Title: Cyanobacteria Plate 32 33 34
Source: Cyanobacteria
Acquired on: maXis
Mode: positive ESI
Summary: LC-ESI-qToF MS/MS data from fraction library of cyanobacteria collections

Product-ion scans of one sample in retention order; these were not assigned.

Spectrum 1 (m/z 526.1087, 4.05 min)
{129.0479, 1000}
{398.0713, 221}
{400.0661, 155}
{526.1129, 118}
{372.0726, 113}
{300.9997, 101}
{130.0509, 76}
{370.0774, 68}
{122.9763, 67}
{195.1241, 64}

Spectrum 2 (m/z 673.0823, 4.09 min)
{673.0836, 1000}
{637.1047, 733}
{424.0959, 682}
{639.1030, 351}
{426.0920, 295}
{352.0376, 248}
{425.0983, 183}
{638.1105, 177}
{236.0378, 120}
{172.0067, 100}

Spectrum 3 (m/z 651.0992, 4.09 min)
{172.0070, 1000}
{214.0525, 946}
{651.0992, 806}
{196.0434, 665}
{284.1487, 651}
{445.2339, 628}
{446.2377, 262}
{153.9942, 236}
{427.0645, 208}
{285.1533, 184}

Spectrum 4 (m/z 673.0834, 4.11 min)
{673.0824, 1000}
{424.0971, 846}
{637.1049, 700}
{425.0979, 282}
{639.1050, 266}
{426.0931, 242}
{236.0348, 196}
{352.0392, 190}
{638.1073, 148}
{172.0054, 115}

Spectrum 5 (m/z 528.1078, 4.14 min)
{129.0485, 1000}
{400.0662, 159}
{398.0681, 150}
{131.0435, 113}
{130.0514, 99}
{300.9987, 95}
{402.0647, 91}
{370.0720, 90}
{298.9990, 88}
{528.1075, 76}

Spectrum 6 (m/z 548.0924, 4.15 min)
{186.1134, 1000}
{347.1974, 711}
{158.1173, 311}
{372.1355, 109}
{348.1993, 66}
{187.1165, 61}
{366.1618, 49}
{341.2459, 45}
{548.0956, 45}
{342.2478, 32}

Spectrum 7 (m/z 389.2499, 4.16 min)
{389.2492, 1000}
{283.1501, 59}
{157.0994, 57}
{387.2157, 56}
{109.0978, 54}
{207.0961, 52}
{299.2059, 47}
{129.0705, 41}
{304.2290, 41}
{215.1259, 40}

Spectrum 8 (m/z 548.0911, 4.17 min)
{186.1122, 1000}
{347.1966, 631}
{158.1174, 254}
{372.1339, 65}
{187.1165, 51}
{275.1938, 43}
{366.1603, 41}
{341.2423, 40}
{131.0844, 39}
{100.1120, 38}

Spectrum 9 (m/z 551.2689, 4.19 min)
{186.1128, 1000}
{347.1958, 493}
{549.3938, 265}
{158.1174, 243}
{187.1154, 100}
{348.1994, 99}
{551.2646, 52}
{251.1600, 49}
{275.1977, 42}
{159.1174, 38}

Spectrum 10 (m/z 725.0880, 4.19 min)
{725.0890, 1000}
{247.0508, 481}
{232.0276, 328}
{661.1140, 248}
{421.0602, 226}
{705.1033, 204}
{689.1133, 183}
{645.1234, 156}
{707.1014, 155}
{291.0399, 146}

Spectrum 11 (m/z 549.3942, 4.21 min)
{186.1125, 1000}
{347.1958, 650}
{549.3950, 405}
{158.1171, 363}
{187.1158, 100}
{348.2007, 96}
{159.1181, 59}
{145.1004, 56}
{366.1623, 51}
{171.1164, 49}

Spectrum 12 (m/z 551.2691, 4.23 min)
{186.1126, 1000}
{347.1976, 764}
{158.1169, 274}
{187.1166, 172}
{348.1999, 168}
{549.3932, 168}
{366.1611, 52}
{133.0999, 36}
{243.1352, 34}
{325.1984, 33}

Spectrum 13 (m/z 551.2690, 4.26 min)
{186.1123, 1000}
{347.1968, 551}
{158.1172, 219}
{549.3917, 172}
{348.1996, 158}
{187.1144, 107}
{159.1190, 91}
{275.2011, 61}
{366.1625, 52}
{349.1986, 44}

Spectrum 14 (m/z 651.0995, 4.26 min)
{172.0065, 1000}
{200.0378, 874}
{182.0267, 873}
{651.1007, 858}
{349.1980, 340}
{153.9960, 224}
{413.0467, 212}
{183.0298, 143}
{214.0181, 122}
{173.0088, 120}

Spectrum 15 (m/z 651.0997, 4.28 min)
{172.0060, 1000}
{651.0996, 820}
{182.0270, 795}
{200.0378, 721}
{153.9956, 300}
{413.0463, 243}
{349.1990, 208}
{214.0180, 160}
{173.0076, 143}
{284.1469, 113}

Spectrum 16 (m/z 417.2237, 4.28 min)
{417.2253, 1000}
{402.3382, 646}
{384.3264, 416}
{182.1546, 211}
{276.2342, 193}
{194.1871, 168}
{159.1138, 164}
{294.2450, 160}
{124.1145, 159}
{220.2075, 149}

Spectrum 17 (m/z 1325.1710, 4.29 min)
{673.0811, 1000}
{675.0779, 629}
{674.0836, 305}
{637.1032, 303}
{676.0823, 173}
{677.0771, 148}
{639.1057, 137}
{638.1105, 101}
{678.0715, 43}
{672.3029, 34}

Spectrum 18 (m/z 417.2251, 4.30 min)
{417.2258, 1000}
{402.3332, 547}
{182.1561, 462}
{384.3252, 462}
{415.2348, 433}
{276.2336, 378}
{124.1126, 270}
{360.2847, 169}
{294.2446, 151}
{111.0442, 138}

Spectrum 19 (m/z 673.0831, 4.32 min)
{637.1051, 1000}
{673.0809, 706}
{424.0967, 654}
{671.2900, 542}
{639.1053, 285}
{281.0989, 258}
{638.1038, 217}
{426.0940, 201}
{172.0070, 158}
{309.1328, 157}

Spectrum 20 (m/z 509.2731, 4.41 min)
{509.2728, 1000}
{283.0783, 750}
{243.0476, 99}
{129.0911, 78}
{284.0852, 75}
{301.0881, 75}
{115.0752, 69}
{129.0497, 61}
{315.1972, 58}
{383.2065, 55}

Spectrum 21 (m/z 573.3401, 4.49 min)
{573.3386, 1000}
{193.1182, 169}
{333.2033, 137}
{251.1615, 104}
{341.2068, 60}
{179.1067, 49}
{249.1101, 48}
{264.1312, 42}
{175.0689, 40}
{108.0171, 38}

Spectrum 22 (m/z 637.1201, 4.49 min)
{182.0271, 1000}
{200.0383, 868}
{637.1207, 641}
{183.0303, 125}
{201.0420, 115}
{438.0907, 72}
{164.0166, 69}
{440.0891, 58}
{121.1008, 50}
{202.0336, 50}

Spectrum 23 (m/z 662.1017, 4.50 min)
{659.1017, 1000}
{424.0963, 935}
{426.0930, 584}
{222.0196, 570}
{660.1049, 534}
{662.1008, 438}
{623.1252, 428}
{425.1005, 334}
{625.1234, 300}
{624.1252, 220}

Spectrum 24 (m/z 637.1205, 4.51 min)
{182.0274, 1000}
{200.0378, 811}
{637.1201, 492}
{201.0398, 106}
{183.0294, 98}
{164.0163, 77}
{438.0872, 62}
{317.1718, 41}
{121.1004, 39}
{136.0206, 33}

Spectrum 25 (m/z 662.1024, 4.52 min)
{659.1021, 1000}
{424.0959, 762}
{623.1248, 568}
{426.0932, 563}
{660.1052, 529}
{222.0195, 389}
{625.1210, 384}
{662.1024, 320}
{425.1002, 308}
{624.1271, 178}

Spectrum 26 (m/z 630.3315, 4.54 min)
{244.1335, 1000}
{630.3314, 445}
{387.2103, 165}
{245.1363, 120}
{317.1729, 111}
{256.1080, 86}
{182.0271, 73}
{628.3749, 70}
{370.1737, 50}
{628.3087, 50}

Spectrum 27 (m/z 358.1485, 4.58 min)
{358.1487, 1000}
{186.0319, 279}
{281.1720, 269}
{134.0953, 143}
{186.1139, 103}
{252.1416, 102}
{196.1104, 93}
{260.0757, 91}
{244.0838, 90}
{119.0869, 88}

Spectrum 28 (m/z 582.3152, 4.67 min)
{582.3154, 1000}
{344.1944, 214}
{446.2221, 113}
{274.1411, 112}
{135.0794, 76}
{426.2303, 73}
{579.4361, 70}
{317.2108, 63}
{454.2327, 58}
{315.1962, 56}

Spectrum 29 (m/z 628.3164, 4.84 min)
{244.1333, 1000}
{628.3170, 311}
{212.0863, 151}
{385.1902, 147}
{245.1362, 105}
{254.0968, 98}
{386.1925, 62}
{134.0953, 50}
{195.0581, 45}
{317.2095, 39}

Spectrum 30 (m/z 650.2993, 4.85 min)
{650.2982, 1000}
{286.1599, 120}
{447.2477, 96}
{381.2051, 94}
{149.0965, 71}
{341.2087, 70}
{284.1498, 69}
{407.1729, 62}
{285.1576, 60}
{445.2307, 51}

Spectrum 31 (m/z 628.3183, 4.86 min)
{244.1339, 1000}
{628.3174, 333}
{245.1372, 204}
{385.1921, 142}
{254.0960, 135}
{212.0853, 135}
{134.0964, 108}
{195.0565, 82}
{317.2087, 38}
{229.1116, 34}

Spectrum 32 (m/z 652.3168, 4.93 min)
{254.1179, 1000}
{652.3155, 449}
{210.1281, 294}
{399.2068, 213}
{255.1233, 208}
{212.0856, 173}
{286.1646, 151}
{215.0956, 134}
{244.1343, 128}
{447.2510, 105}

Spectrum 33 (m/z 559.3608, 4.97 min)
{164.1071, 1000}
{432.2382, 733}
{274.1439, 315}
{404.2438, 211}
{545.3247, 183}
{433.2411, 134}
{223.1370, 131}
{163.1109, 66}
{275.1483, 66}
{331.1928, 51}

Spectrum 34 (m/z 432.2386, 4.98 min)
{164.1072, 1000}
{274.1432, 523}
{404.2423, 250}
{432.2375, 182}
{275.1457, 103}
{165.1093, 98}
{149.0833, 72}
{292.1508, 63}
{405.2448, 47}
{133.0886, 36}

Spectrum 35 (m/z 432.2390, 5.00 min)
{164.1070, 1000}
{274.1433, 301}
{404.2423, 121}
{432.2382, 113}
{165.1098, 85}
{149.0824, 50}
{275.1467, 36}
{161.0952, 34}
{405.2473, 32}
{292.1529, 25}

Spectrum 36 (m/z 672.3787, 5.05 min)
{468.3059, 1000}
{142.0854, 450}
{469.3085, 352}
{313.2111, 180}
{218.1030, 146}
{153.0537, 138}
{381.2040, 137}
{669.3887, 133}
{341.2089, 106}
{243.1434, 104}

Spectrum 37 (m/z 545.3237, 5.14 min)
{164.1076, 1000}
{545.3224, 505}
{432.2369, 361}
{274.1445, 198}
{404.2430, 117}
{165.1089, 103}
{433.2404, 95}
{121.0641, 49}
{341.2434, 45}
{275.1477, 43}

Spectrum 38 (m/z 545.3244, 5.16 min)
{164.1078, 1000}
{545.3232, 565}
{432.2385, 325}
{274.1436, 157}
{165.1100, 129}
{433.2405, 111}
{404.2425, 104}
{121.0643, 51}
{275.1476, 50}
{214.1431, 44}

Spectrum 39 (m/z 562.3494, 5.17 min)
{164.1082, 1000}
{432.2399, 769}
{545.3231, 476}
{274.1443, 328}
{404.2437, 265}
{433.2424, 217}
{546.3257, 157}
{165.1106, 120}
{292.1537, 58}
{405.2461, 54}

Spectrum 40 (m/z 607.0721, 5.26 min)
{198.0216, 1000}
{607.0715, 634}
{172.0055, 471}
{153.9945, 340}
{180.0107, 239}
{121.1007, 206}
{199.0255, 177}
{369.0215, 172}
{173.0138, 86}
{157.0762, 64}

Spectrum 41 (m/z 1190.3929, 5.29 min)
{584.3296, 1000}
{585.3325, 415}
{586.3323, 114}
{631.0554, 94}
{629.0536, 62}
{593.0725, 58}
{633.0599, 49}
{630.0562, 45}
{595.0794, 40}
{596.0852, 32}

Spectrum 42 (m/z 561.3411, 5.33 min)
{164.1066, 1000}
{432.2377, 726}
{347.2218, 478}
{545.3214, 373}
{274.1438, 295}
{433.2411, 262}
{404.2432, 230}
{546.3248, 133}
{165.1095, 95}
{292.1528, 91}

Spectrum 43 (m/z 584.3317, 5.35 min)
{584.3319, 1000}
{370.1747, 368}
{456.2480, 115}
{344.1946, 80}
{414.1992, 57}
{454.2296, 50}
{457.2511, 47}
{371.1804, 35}
{208.1010, 35}
{274.1441, 32}

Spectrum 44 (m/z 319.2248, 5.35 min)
{319.2244, 1000}
{301.2160, 455}
{145.0659, 121}
{302.2166, 111}
{162.9724, 109}
{317.2084, 90}
{127.0534, 82}
{180.9828, 80}
{205.1234, 80}
{191.0139, 59}

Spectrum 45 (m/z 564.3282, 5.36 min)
{164.1071, 1000}
{432.2392, 514}
{225.1226, 352}
{545.3223, 316}
{274.1436, 279}
{208.0962, 277}
{128.0709, 275}
{564.3258, 231}
{404.2419, 210}
{207.1126, 186}

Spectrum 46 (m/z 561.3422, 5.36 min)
{164.1071, 1000}
{432.2388, 831}
{545.3212, 341}
{225.1238, 332}
{347.2219, 259}
{274.1453, 259}
{433.2405, 220}
{404.2427, 191}
{208.0965, 180}
{128.0712, 144}

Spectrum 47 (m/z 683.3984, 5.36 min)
{683.3984, 1000}
{611.3411, 138}
{373.2096, 104}
{196.1341, 85}
{385.2401, 80}
{301.1536, 74}
{218.1144, 67}
{319.2257, 58}
{374.2111, 58}
{604.3049, 58}

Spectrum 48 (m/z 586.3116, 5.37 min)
{584.3306, 1000}
{586.3113, 861}
{370.1741, 426}
{456.2474, 205}
{414.2004, 102}
{371.1759, 100}
{274.1455, 76}
{454.2291, 67}
{457.2526, 48}
{344.1960, 43}

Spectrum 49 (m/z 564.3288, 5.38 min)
{164.1072, 1000}
{432.2388, 684}
{225.1234, 364}
{208.0973, 351}
{128.0710, 316}
{274.1436, 305}
{545.3219, 277}
{207.1117, 232}
{564.3275, 232}
{404.2418, 214}

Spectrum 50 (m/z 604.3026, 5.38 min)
{604.3027, 1000}
{134.0967, 860}
{272.1282, 322}
{463.2230, 182}
{244.1332, 178}
{344.1479, 152}
{254.1180, 121}
{290.1385, 104}
{135.0993, 79}
{347.2194, 76}

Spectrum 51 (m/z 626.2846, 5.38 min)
{626.2831, 1000}
{421.1729, 265}
{422.1763, 94}
{355.1622, 79}
{552.3712, 79}
{313.1669, 76}
{311.1375, 71}
{624.3091, 70}
{551.3630, 69}
{274.1044, 66}

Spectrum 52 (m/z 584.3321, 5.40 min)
{584.3322, 1000}
{370.1740, 149}
{456.2486, 64}
{454.2316, 58}
{344.1956, 56}
{274.1467, 49}
{448.2409, 30}
{414.2010, 27}
{225.1233, 25}
{371.1786, 24}

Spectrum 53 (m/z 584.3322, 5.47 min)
{581.3662, 1000}
{584.3318, 692}
{582.3700, 633}
{370.1728, 50}
{274.1441, 39}
{344.1958, 38}
{243.1208, 34}
{454.2342, 28}
{155.0639, 26}
{456.2442, 25}

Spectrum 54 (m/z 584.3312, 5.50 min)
{584.3309, 1000}
{581.3655, 671}
{582.3689, 401}
{344.1947, 69}
{370.1747, 45}
{454.2268, 45}
{274.1428, 40}
{455.2381, 38}
{371.1769, 38}
{161.0617, 34}

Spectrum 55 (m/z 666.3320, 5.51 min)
{254.1189, 1000}
{666.3328, 496}
{255.1196, 207}
{210.1296, 197}
{215.0928, 166}
{111.0794, 145}
{282.1241, 144}
{244.1345, 143}
{413.2217, 140}
{186.1111, 115}

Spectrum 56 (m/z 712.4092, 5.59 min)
{196.1342, 1000}
{508.3370, 919}
{186.1127, 403}
{509.3412, 335}
{197.1353, 156}
{381.2372, 120}
{377.2072, 115}
{325.2474, 106}
{353.2459, 69}
{361.2368, 63}

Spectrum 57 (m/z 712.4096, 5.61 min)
{196.1334, 1000}
{508.3375, 873}
{186.1120, 485}
{509.3414, 234}
{377.2068, 202}
{197.1356, 161}
{361.2346, 124}
{381.2366, 113}
{712.4043, 97}
{353.2422, 93}

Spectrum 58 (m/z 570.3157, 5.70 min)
{570.3156, 1000}
{370.1750, 241}
{250.1415, 84}
{456.2545, 83}
{318.2154, 69}
{317.2061, 62}
{371.1745, 62}
{145.1030, 60}
{444.2569, 59}
{247.1053, 58}

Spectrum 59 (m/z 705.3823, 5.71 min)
{705.3804, 1000}
{183.0631, 339}
{643.3810, 222}
{273.0930, 205}
{361.2340, 178}
{644.3959, 155}
{362.2412, 135}
{467.2273, 131}
{444.2509, 112}
{216.1032, 111}

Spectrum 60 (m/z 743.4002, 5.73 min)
{743.4019, 1000}
{630.3148, 176}
{361.2371, 86}
{492.2051, 83}
{631.3193, 79}
{540.3184, 73}
{194.1196, 69}
{168.0990, 68}
{379.2209, 66}
{722.4147, 60}
